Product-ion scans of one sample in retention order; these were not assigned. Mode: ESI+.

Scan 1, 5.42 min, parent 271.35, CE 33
<mass>229.25 215.14 201.24 189.08 187.13 175.20 173.11 163.17 161.09 159.01 149.15 147.07 132.93 119.10</mass>
<RelativeIntensity>375 1000 523 213 412 229 317 235 403 247 236 404 190 189</RelativeIntensity>

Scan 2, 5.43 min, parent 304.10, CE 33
<mass>286.89 285.46 271.37 199.12 110.98</mass>
<RelativeIntensity>1000 27 11 196 18</RelativeIntensity>

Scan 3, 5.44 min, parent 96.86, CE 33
<mass>96.85 95.88</mass>
<RelativeIntensity>180 1000</RelativeIntensity>

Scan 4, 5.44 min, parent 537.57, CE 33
<mass>519.86 519.05 518.44 504.34 503.29 376.38 375.37 298.78 283.02 281.17 260.00 259.15 203.03 185.09</mass>
<RelativeIntensity>168 451 106 98 179 112 1000 156 93 330 107 934 853 328</RelativeIntensity>

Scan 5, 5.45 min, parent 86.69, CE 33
<mass>86.89 85.98</mass>
<RelativeIntensity>1000 84</RelativeIntensity>

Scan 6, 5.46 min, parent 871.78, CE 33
<mass>839.77 594.53 593.49 592.63 561.40 534.40 533.44</mass>
<RelativeIntensity>15 297 1000 258 24 176 555</RelativeIntensity>

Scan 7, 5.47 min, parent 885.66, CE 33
<mass>858.91 857.85 854.65 853.64 682.62 681.59 608.46 607.43 603.55 579.57 575.39 548.46 547.45 283.14</mass>
<RelativeIntensity>66 158 279 606 28 78 257 1000 41 42 46 133 525 131</RelativeIntensity>

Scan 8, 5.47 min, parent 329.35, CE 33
<mass>312.48 311.27 310.50 296.99 293.14 284.31 283.18 282.32 269.20 230.19 226.99 199.17 188.10 187.23</mass>
<RelativeIntensity>119 1000 266 26 34 38 55 63 297 26 31 24 39 858</RelativeIntensity>

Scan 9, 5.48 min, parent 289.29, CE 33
<mass>271.25 245.33 233.17 231.16 229.17 215.21 205.11 201.19 179.26 161.10 147.13 135.09 133.02 123.13</mass>
<RelativeIntensity>1000 93 42 215 38 88 35 47 36 43 32 47 47 34</RelativeIntensity>

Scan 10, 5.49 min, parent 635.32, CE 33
<mass>329.26</mass>
<RelativeIntensity>1000</RelativeIntensity>

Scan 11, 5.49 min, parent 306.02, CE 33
<mass>289.19 288.09 287.24 271.30 261.33 233.18 231.19 229.16 215.09 205.20 179.14 147.10 118.95 111.08</mass>
<RelativeIntensity>1000 93 22 507 24 187 65 27 137 75 52 23 24 26</RelativeIntensity>

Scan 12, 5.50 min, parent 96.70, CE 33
<mass>96.96 95.90</mass>
<RelativeIntensity>234 1000</RelativeIntensity>

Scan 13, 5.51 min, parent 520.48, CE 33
<mass>503.61 502.53 185.06 184.08</mass>
<RelativeIntensity>53 626 13 1000</RelativeIntensity>

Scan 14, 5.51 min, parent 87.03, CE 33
<mass>86.91 85.99</mass>
<RelativeIntensity>1000 68</RelativeIntensity>

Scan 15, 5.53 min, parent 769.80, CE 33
<mass>520.53 519.39 492.52 491.40</mass>
<RelativeIntensity>92 403 233 1000</RelativeIntensity>

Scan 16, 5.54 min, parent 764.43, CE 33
<mass>729.72 585.64 567.59 515.54 511.63 501.52 493.71 475.63 461.65 337.52 335.47 333.37 309.38 307.42</mass>
<RelativeIntensity>47 1000 179 20 15 14 30 28 13 17 51 19 19 31</RelativeIntensity>

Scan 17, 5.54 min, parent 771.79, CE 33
<mass>521.55 520.45 519.50 494.52 493.50 492.50 491.55</mass>
<RelativeIntensity>55 274 339 11 118 593 1000</RelativeIntensity>

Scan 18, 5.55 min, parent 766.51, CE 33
<mass>747.48 730.55 729.50 586.57 585.56 568.70 567.71 494.60 493.58 475.50 336.50 335.29 309.36 307.30</mass>
<RelativeIntensity>19 36 58 707 1000 101 156 20 26 23 19 68 24 42</RelativeIntensity>

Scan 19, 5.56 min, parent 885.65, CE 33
<mass>858.84 857.84 608.57 607.53 606.92 606.09 580.63 579.50 576.64 575.52 548.46 547.53 283.09</mass>
<RelativeIntensity>81 157 265 1000 109 12 14 43 11 32 166 573 13</RelativeIntensity>

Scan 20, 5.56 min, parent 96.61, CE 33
<mass>97.05 95.87</mass>
<RelativeIntensity>186 1000</RelativeIntensity>

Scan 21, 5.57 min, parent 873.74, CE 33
<mass>596.53 595.50 594.52 593.47 592.43 561.54 535.49 534.56 533.50</mass>
<RelativeIntensity>10 60 377 1000 136 20 42 208 457</RelativeIntensity>

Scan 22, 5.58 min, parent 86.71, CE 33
<mass>86.88 85.89</mass>
<RelativeIntensity>1000 71</RelativeIntensity>

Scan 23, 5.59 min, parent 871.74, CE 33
<mass>594.48 593.57 592.69 561.37 534.41 533.41</mass>
<RelativeIntensity>333 1000 265 28 201 612</RelativeIntensity>

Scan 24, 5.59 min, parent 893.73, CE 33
<mass>616.44 615.36 614.42 570.41 540.42 539.40 538.34</mass>
<RelativeIntensity>23 83 27 10 286 1000 17</RelativeIntensity>

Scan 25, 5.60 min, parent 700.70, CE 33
<mass>683.54 682.90 681.54 680.82 667.54 430.36 429.26 413.27 411.41 375.15 358.42 357.29 339.37 269.23</mass>
<RelativeIntensity>1000 256 111 26 17 104 562 14 23 41 31 268 29 25</RelativeIntensity>

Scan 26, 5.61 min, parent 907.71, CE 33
<mass>873.74 630.50 629.50 628.76 597.17 554.40 553.42 525.45 287.12</mass>
<RelativeIntensity>11 36 146 65 26 302 1000 13 50</RelativeIntensity>

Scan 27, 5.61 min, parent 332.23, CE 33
<mass>317.70 315.29 314.41 313.32 303.32 301.34 300.30 299.33 285.00 281.40 277.28 269.19 263.17 259.13</mass>
<RelativeIntensity>264 656 500 1000 153 286 591 267 199 234 280 163 317 195</RelativeIntensity>

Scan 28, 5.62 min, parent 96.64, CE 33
<mass>96.85 68.94 55.05</mass>
<RelativeIntensity>1000 4 3</RelativeIntensity>

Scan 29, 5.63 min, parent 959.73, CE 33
<mass>798.77 797.70 682.52 681.53 520.40 519.55 405.17 347.20</mass>
<RelativeIntensity>21 64 272 1000 24 82 14 12</RelativeIntensity>

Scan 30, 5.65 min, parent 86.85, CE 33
<mass>86.79 68.92</mass>
<RelativeIntensity>1000 1</RelativeIntensity>

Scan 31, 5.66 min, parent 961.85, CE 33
<mass>799.67 798.68 797.70 684.61 683.61 682.61 681.60 520.52 519.50 405.31</mass>
<RelativeIntensity>14 53 40 18 135 604 1000 31 48 10</RelativeIntensity>

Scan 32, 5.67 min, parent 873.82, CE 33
<mass>595.55 594.52 593.57 592.59 561.55 535.53 534.54 533.52</mass>
<RelativeIntensity>78 359 1000 148 17 40 186 472</RelativeIntensity>

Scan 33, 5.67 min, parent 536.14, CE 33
<mass>518.92 503.24 502.61 479.54 478.54 463.42 462.48 461.40 415.09 341.23 298.75 297.05 281.10 221.17</mass>
<RelativeIntensity>1000 673 60 17 26 106 57 14 42 17 351 27 881 22</RelativeIntensity>

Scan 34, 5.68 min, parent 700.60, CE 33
<mass>683.46 682.80 681.38 669.53 491.30 431.27 430.42 429.42 413.10 411.56 385.23 375.33 358.39 357.28</mass>
<RelativeIntensity>1000 126 112 83 33 21 116 453 13 13 20 29 26 221</RelativeIntensity>

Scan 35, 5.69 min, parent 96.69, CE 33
<mass>96.80 95.87</mass>
<RelativeIntensity>200 1000</RelativeIntensity>

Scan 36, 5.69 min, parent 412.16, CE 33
<mass>395.00 338.87 301.31 283.03</mass>
<RelativeIntensity>25 1000 12 81</RelativeIntensity>

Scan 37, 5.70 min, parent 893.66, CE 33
<mass>616.43 615.45 614.41 570.40 540.39 539.38</mass>
<RelativeIntensity>16 73 23 11 266 1000</RelativeIntensity>

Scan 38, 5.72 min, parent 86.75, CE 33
<mass>86.91 85.97</mass>
<RelativeIntensity>1000 53</RelativeIntensity>

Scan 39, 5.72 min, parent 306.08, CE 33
<mass>289.22 287.97 271.25 261.18 233.21 231.22 215.15 205.24 179.17 165.02 132.96 123.02 119.02 110.99</mass>
<RelativeIntensity>1000 31 393 34 227 58 141 70 61 22 25 30 21 24</RelativeIntensity>

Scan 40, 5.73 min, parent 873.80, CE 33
<mass>595.48 594.44 593.49 592.62 561.38 535.45 534.42 533.39</mass>
<RelativeIntensity>87 354 1000 190 21 37 192 506</RelativeIntensity>

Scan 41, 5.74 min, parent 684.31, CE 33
<mass>445.03 430.13 429.09 413.18 358.70 355.12 341.21 325.12 285.01 281.11 269.04 267.16 251.15 221.17</mass>
<RelativeIntensity>25 26 1000 31 213 202 445 96 17 28 27 36 22 22</RelativeIntensity>

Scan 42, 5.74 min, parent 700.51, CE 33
<mass>683.47 682.65 681.35 669.66 447.44 430.37 429.28 413.49 411.40 385.15 375.12 358.30 357.31 269.31</mass>
<RelativeIntensity>1000 182 180 16 16 128 699 16 41 18 30 40 370 46</RelativeIntensity>

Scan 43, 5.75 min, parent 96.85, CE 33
<mass>97.04 95.87</mass>
<RelativeIntensity>231 1000</RelativeIntensity>

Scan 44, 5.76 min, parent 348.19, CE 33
<mass>331.16 313.41</mass>
<RelativeIntensity>1000 17</RelativeIntensity>

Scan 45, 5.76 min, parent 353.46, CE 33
<mass>335.30 334.60 308.83 306.35 302.24 297.07 267.33 261.12 226.96 211.15 177.32 176.06</mass>
<RelativeIntensity>1000 699 358 558 233 654 154 261 683 235 132 112</RelativeIntensity>

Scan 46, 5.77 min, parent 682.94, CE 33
<mass>667.70 665.71 664.74 651.71 649.46 635.73 521.68 519.45 507.58 479.96 426.35 425.44 413.18 369.35</mass>
<RelativeIntensity>140 485 570 204 255 193 141 306 161 138 451 1000 296 870</RelativeIntensity>

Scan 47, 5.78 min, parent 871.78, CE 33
<mass>594.57 593.61 592.69 561.51 534.48 533.54</mass>
<RelativeIntensity>251 1000 252 16 181 562</RelativeIntensity>

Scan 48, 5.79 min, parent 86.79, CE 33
<mass>86.95 86.16</mass>
<RelativeIntensity>1000 63</RelativeIntensity>

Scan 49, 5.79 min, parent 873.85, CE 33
<mass>596.57 595.46 594.44 593.49 592.38 561.54 535.50 534.50 533.48</mass>
<RelativeIntensity>10 66 345 1000 116 15 36 171 423</RelativeIntensity>

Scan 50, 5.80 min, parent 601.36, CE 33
<mass>583.44 581.51 565.72 520.53 509.51 507.40 491.54 393.40 391.41 367.26 301.21 221.03 209.17 203.17</mass>
<RelativeIntensity>1000 68 108 84 262 44 305 100 52 45 67 354 45 48</RelativeIntensity>

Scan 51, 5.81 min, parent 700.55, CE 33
<mass>683.51 682.88 681.36 443.31 430.45 429.35 413.32 358.29 357.26</mass>
<RelativeIntensity>1000 193 35 18 50 180 14 12 102</RelativeIntensity>

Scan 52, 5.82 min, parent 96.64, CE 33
<mass>96.85 95.96</mass>
<RelativeIntensity>197 1000</RelativeIntensity>

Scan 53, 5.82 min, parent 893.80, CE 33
<mass>857.65 616.48 615.36 614.41 570.38 540.40 539.40 538.27</mass>
<RelativeIntensity>14 17 76 28 11 304 1000 15</RelativeIntensity>

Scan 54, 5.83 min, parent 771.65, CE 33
<mass>521.52 520.41 519.37 494.42 493.44 491.33</mass>
<RelativeIntensity>13 120 472 220 1000 31</RelativeIntensity>

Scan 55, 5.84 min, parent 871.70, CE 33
<mass>594.51 593.59 592.69 561.57 534.48 533.50</mass>
<RelativeIntensity>289 1000 238 18 178 575</RelativeIntensity>

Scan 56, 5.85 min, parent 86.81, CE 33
<mass>86.87 85.87</mass>
<RelativeIntensity>1000 38</RelativeIntensity>

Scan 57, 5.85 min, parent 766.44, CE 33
<mass>731.71 731.09 587.59 569.56 503.52 495.51 477.43 475.46 463.50 337.48 335.41 309.43 307.29</mass>
<RelativeIntensity>31 17 1000 201 12 22 13 10 15 11 66 40 12</RelativeIntensity>

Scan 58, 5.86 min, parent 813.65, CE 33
<mass>795.61 744.86 743.55 651.69 536.55 535.51 533.58 520.39 519.43</mass>
<RelativeIntensity>13 12 24 12 151 749 11 256 1000</RelativeIntensity>

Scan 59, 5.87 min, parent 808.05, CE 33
<mass>789.68 771.57 749.58 627.28 625.68 609.69 553.46 551.58 550.96 535.71 523.56 522.42 521.49 495.39</mass>
<RelativeIntensity>213 203 1000 245 265 547 275 271 219 253 188 160 160 580</RelativeIntensity>

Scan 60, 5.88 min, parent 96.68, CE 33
<mass>96.93 95.89</mass>
<RelativeIntensity>196 1000</RelativeIntensity>

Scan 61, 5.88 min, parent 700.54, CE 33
<mass>683.36 681.52 430.36 429.33 357.26</mass>
<RelativeIntensity>1000 22 17 77 25</RelativeIntensity>

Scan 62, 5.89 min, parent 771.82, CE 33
<mass>735.31 522.64 521.53 520.56 519.52 494.52 493.53 492.47 491.45</mass>
<RelativeIntensity>11 101 413 111 304 165 738 143 1000</RelativeIntensity>

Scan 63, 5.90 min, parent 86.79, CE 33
<mass>87.07 86.17</mass>
<RelativeIntensity>1000 66</RelativeIntensity>

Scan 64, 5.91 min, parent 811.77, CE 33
<mass>751.63 750.65 725.74 650.66 649.61 627.63 605.69 534.38 533.36 520.54 519.54 315.27</mass>
<RelativeIntensity>22 12 15 13 25 12 10 206 807 226 1000 58</RelativeIntensity>

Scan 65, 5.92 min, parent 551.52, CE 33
<mass>533.62 495.44 459.60 429.47 411.54 397.34 359.53 345.21 333.36 265.29 223.08 209.24 197.18 175.11</mass>
<RelativeIntensity>1000 346 120 280 244 141 155 340 133 147 146 160 159 171</RelativeIntensity>

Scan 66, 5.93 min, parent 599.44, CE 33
<mass>581.53 567.55 549.54 531.59 509.46 429.44 427.40 411.51 343.34 289.33 223.26 221.06 209.01 191.06</mass>
<RelativeIntensity>626 1000 984 206 189 302 153 371 141 162 201 141 208 189</RelativeIntensity>

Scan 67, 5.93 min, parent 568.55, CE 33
<mass>550.61 549.46 476.37 458.37 430.82 429.48 427.41 411.46 338.31 209.02 197.29 187.20 185.14 175.09</mass>
<RelativeIntensity>134 207 1000 72 191 146 86 67 853 113 99 66 70 70</RelativeIntensity>

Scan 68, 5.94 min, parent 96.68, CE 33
<mass>96.99 95.85</mass>
<RelativeIntensity>235 1000</RelativeIntensity>

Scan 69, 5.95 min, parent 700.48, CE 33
<mass>683.45 682.79 681.32 430.46 429.34 413.24 358.42 357.15 269.43</mass>
<RelativeIntensity>1000 156 24 29 78 11 10 38 10</RelativeIntensity>

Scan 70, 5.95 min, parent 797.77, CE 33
<mass>520.51 519.57</mass>
<RelativeIntensity>202 1000</RelativeIntensity>

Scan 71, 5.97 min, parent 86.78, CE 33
<mass>86.95 86.08</mass>
<RelativeIntensity>1000 49</RelativeIntensity>

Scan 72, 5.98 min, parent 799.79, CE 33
<mass>522.50 521.42 520.38 519.43</mass>
<RelativeIntensity>22 187 1000 651</RelativeIntensity>

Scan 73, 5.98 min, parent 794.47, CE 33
<mass>758.65 757.59 614.71 613.67 596.62 595.51 544.63 521.55 503.48 489.66 337.53 336.40 335.44 333.43</mass>
<RelativeIntensity>53 58 1000 968 130 130 18 23 22 19 36 35 85 30</RelativeIntensity>

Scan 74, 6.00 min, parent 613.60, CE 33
<mass>596.66 595.59 577.61 543.62 539.55 522.64 521.61 517.67 503.54 489.50 357.19 355.27 337.35 335.29</mass>
<RelativeIntensity>177 1000 83 81 254 82 419 106 234 102 64 77 112 118</RelativeIntensity>

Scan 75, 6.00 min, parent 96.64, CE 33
<mass>96.90 95.81</mass>
<RelativeIntensity>240 1000</RelativeIntensity>

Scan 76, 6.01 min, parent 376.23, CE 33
<mass>359.30 358.66 341.40 307.02</mass>
<RelativeIntensity>1000 163 28 14</RelativeIntensity>

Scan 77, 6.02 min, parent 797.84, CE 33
<mass>520.49 519.53</mass>
<RelativeIntensity>180 1000</RelativeIntensity>

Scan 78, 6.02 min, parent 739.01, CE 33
<mass>720.78 719.70 576.75 575.74 574.77 558.64 557.58 511.56 510.40 493.48 484.67 483.50 482.64 450.40</mass>
<RelativeIntensity>123 537 104 463 161 102 497 70 101 80 225 1000 845 84</RelativeIntensity>

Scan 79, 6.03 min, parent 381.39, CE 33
<mass>363.64 362.87 321.16 313.08 312.45 251.23</mass>
<RelativeIntensity>501 1000 162 129 143 288</RelativeIntensity>

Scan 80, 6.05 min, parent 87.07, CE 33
<mass>86.88 86.02</mass>
<RelativeIntensity>1000 37</RelativeIntensity>

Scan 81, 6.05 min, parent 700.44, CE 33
<mass>683.51 682.77 681.49 680.77 667.78 643.66 518.72 430.50 429.30 417.29 375.17 358.27 357.25 333.28</mass>
<RelativeIntensity>1000 260 248 171 43 33 87 75 848 33 53 63 504 35</RelativeIntensity>

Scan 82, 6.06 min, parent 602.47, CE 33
<mass>585.54 567.63 515.58 511.73 493.63 475.62 337.37 335.46 333.37 309.46 307.35 305.41 231.21 215.22</mass>
<RelativeIntensity>1000 242 24 22 54 36 36 135 32 35 105 18 17 17</RelativeIntensity>

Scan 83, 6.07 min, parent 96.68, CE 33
<mass>96.95 94.90</mass>
<RelativeIntensity>1000 47</RelativeIntensity>

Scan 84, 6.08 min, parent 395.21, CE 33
<mass>264.97 264.29 152.97</mass>
<RelativeIntensity>234 58 1000</RelativeIntensity>

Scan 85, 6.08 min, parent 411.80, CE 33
<mass>396.82 395.56 394.68 393.69 392.76 380.50 379.27 369.22 367.36 344.17 343.21 328.64 311.40 301.32</mass>
<RelativeIntensity>272 269 468 875 567 438 1000 363 362 336 716 324 240 964</RelativeIntensity>

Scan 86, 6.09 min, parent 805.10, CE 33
<mass>787.00 771.71 744.72 736.92 549.64 548.95 547.81 534.09 525.71 524.51 523.49 519.56 497.67 313.66</mass>
<RelativeIntensity>89 106 78 107 219 85 66 84 131 72 1000 117 82 63</RelativeIntensity>

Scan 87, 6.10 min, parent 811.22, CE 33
<mass>417.40</mass>
<RelativeIntensity>1000</RelativeIntensity>

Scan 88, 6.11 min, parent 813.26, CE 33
<mass>418.43 417.50</mass>
<RelativeIntensity>216 1000</RelativeIntensity>

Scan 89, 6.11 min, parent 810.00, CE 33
<mass>781.85 766.92 748.93 737.04 710.02 552.62 551.55</mass>
<RelativeIntensity>317 1000 708 516 596 224 158</RelativeIntensity>

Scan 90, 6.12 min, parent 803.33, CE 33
<mass>784.40 745.75 697.71 672.69 652.34 647.12 623.19 605.28 600.99 552.64 547.66 545.45 525.55 463.42</mass>
<RelativeIntensity>467 428 662 411 654 960 438 490 540 648 522 1000 669 546</RelativeIntensity>

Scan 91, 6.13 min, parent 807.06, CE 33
<mass>787.76 759.96 739.46 723.55 644.93 569.63 568.53 526.75 470.98 334.41 260.21</mass>
<RelativeIntensity>380 115 311 172 145 130 142 1000 236 774 222</RelativeIntensity>

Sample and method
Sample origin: Nicotiana tabacum
Run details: method: LC-MS positive ion mode, Thermo LTQ; strain: White Burley; material: leaf
Title: M-CMV infected Nicotiana tabacum
Accession: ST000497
